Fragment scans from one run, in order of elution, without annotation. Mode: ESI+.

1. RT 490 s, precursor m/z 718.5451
184.0729; 999 / 185.0751; 57 / 239.2365; 54 / 265.2514; 41 / 577.5188; 703 / 578.5211; 252 /
579.5264; 82

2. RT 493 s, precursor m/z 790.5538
184.0737; 346 / 339.2882; 63 / 352.2831; 49 / 603.5353; 999 / 604.5391; 515 / 605.5460; 103 /
788.5196; 72 / 788.6175; 43

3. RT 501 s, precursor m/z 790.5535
184.0730; 300 / 265.2507; 48 / 339.2892; 59 / 352.2855; 40 / 603.5344; 999 / 604.5385; 427 /
605.5435; 106 / 788.5193; 48

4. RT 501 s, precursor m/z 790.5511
184.0730; 395 / 185.0752; 42 / 265.2533; 55 / 603.5350; 999 / 604.5376; 459 / 605.5440; 99 /
788.5229; 61

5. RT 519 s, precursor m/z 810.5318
120.9651; 51 / 146.9814; 135 / 184.0726; 999 / 207.9978; 604 / 551.5069; 83 / 552.5071; 55 /
603.5300; 121 / 604.5399; 69 / 624.5144; 69 / 625.5208; 78 / 627.5323; 150 / 723.4834; 64 /
748.5050; 102 / 806.5764; 42 / 807.5693; 142 / 808.5833; 102 / 810.5257; 147

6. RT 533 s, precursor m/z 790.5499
184.0727; 347 / 185.0757; 42 / 350.2669; 43 / 603.5349; 999 / 604.5386; 478 / 605.5429; 102

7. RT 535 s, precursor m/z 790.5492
184.0728; 347 / 350.2697; 44 / 603.5350; 999 / 604.5384; 430 / 605.5432; 100

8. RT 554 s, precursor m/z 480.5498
478.5360; 47 / 480.5520; 999

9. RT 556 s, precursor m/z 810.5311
120.9669; 45 / 146.9807; 115 / 184.0737; 999 / 185.0770; 44 / 207.9977; 699 / 209.0008; 42 /
603.5359; 143 / 604.5427; 92 / 624.4985; 52 / 625.5198; 80 / 627.5328; 110 / 629.5507; 57 /
748.4996; 50 / 807.5691; 90 / 808.5845; 44 / 810.5349; 102

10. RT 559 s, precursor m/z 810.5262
146.9790; 48 / 184.0726; 999 / 207.9976; 668 / 551.5001; 49 / 602.5245; 41 / 603.5355; 129 /
604.5389; 46 / 623.5039; 47 / 624.5101; 63 / 625.5165; 70 / 626.5216; 44 / 627.5333; 63 /
628.5309; 49 / 747.4982; 43 / 748.5018; 50 / 807.5722; 99 / 808.5749; 72 / 810.5255; 154

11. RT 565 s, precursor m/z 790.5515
184.0728; 328 / 341.3056; 42 / 603.5352; 999 / 604.5392; 474 / 605.5442; 87

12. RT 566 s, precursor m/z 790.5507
184.0727; 303 / 337.2735; 43 / 350.2684; 47 / 603.5349; 999 / 604.5385; 432 / 605.5435; 96

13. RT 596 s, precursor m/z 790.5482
184.0728; 329 / 341.3055; 50 / 350.2697; 43 / 603.5357; 999 / 604.5391; 464 / 605.5418; 93

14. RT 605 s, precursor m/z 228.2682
148.0898; 44 / 228.2673; 999

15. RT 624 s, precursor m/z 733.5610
109.1016; 42 / 184.0725; 999 / 185.0764; 58 / 338.2772; 59 / 339.2885; 65 / 591.5349; 935 /
592.5368; 290 / 593.5424; 83

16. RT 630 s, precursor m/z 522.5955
520.5789; 138 / 522.5989; 999

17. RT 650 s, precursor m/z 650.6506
200.2353; 45 / 252.2664; 169 / 264.2685; 999 / 265.2697; 195 / 266.2845; 120 / 278.2840; 956 /
279.2890; 143 / 282.2816; 197 / 283.2819; 44 / 296.2959; 157 / 297.2963; 68 / 614.6220; 65 /
632.6341; 116 / 633.6318; 113

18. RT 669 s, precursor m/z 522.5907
242.2466; 40 / 270.3112; 54 / 520.5813; 202 / 522.5941; 999

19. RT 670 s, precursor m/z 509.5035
226.2159; 85 / 253.2616; 163 / 254.2465; 999 / 255.2517; 277 / 271.2747; 209 / 272.2752; 58 /
281.2932; 122 / 282.2799; 893 / 283.2847; 269 / 284.2843; 57 / 299.3081; 327 / 310.3069; 143 /
506.5626; 62 / 507.3184; 68 / 507.5661; 64 / 509.5058; 127

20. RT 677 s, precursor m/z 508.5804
506.5685; 90 / 508.5811; 999

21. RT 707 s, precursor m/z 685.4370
683.4391; 6 / 685.4357; 999

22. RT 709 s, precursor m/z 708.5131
439.2089; 151 / 440.2101; 41 / 495.2652; 761 / 496.2669; 298 / 497.2681; 80 / 551.3270; 975 /
552.3322; 360 / 553.3372; 64 / 607.3925; 999 / 608.3961; 516 / 609.3954; 107 / 663.4537; 901 /
664.4568; 404 / 665.4547; 57 / 708.5043; 52

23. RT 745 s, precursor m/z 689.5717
383.3147; 103 / 405.3006; 74 / 406.2989; 49 / 433.3295; 81 / 579.5334; 50 / 689.5721; 999

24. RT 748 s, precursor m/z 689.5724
383.3190; 54 / 405.2919; 54 / 411.3522; 58 / 433.3298; 73 / 579.5367; 90 / 689.5686; 999

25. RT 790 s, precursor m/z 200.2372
96.9360; 42 / 114.9483; 82 / 132.9584; 170 / 133.9578; 27 / 141.9324; 34 / 141.9570; 28 /
149.9629; 28 / 155.9769; 46 / 160.0833; 31 / 198.0981; 33 / 200.2371; 999

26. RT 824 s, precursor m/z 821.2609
200.2367; 999 / 201.2396; 165 / 203.0509; 110 / 644.0128; 49

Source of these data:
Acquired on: maXis
Run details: run type: blank; method: C18 RP-UHPLC, positive mode, maXis Impact
Project: GFOP - Food - Plate8 normalLQ
Accession: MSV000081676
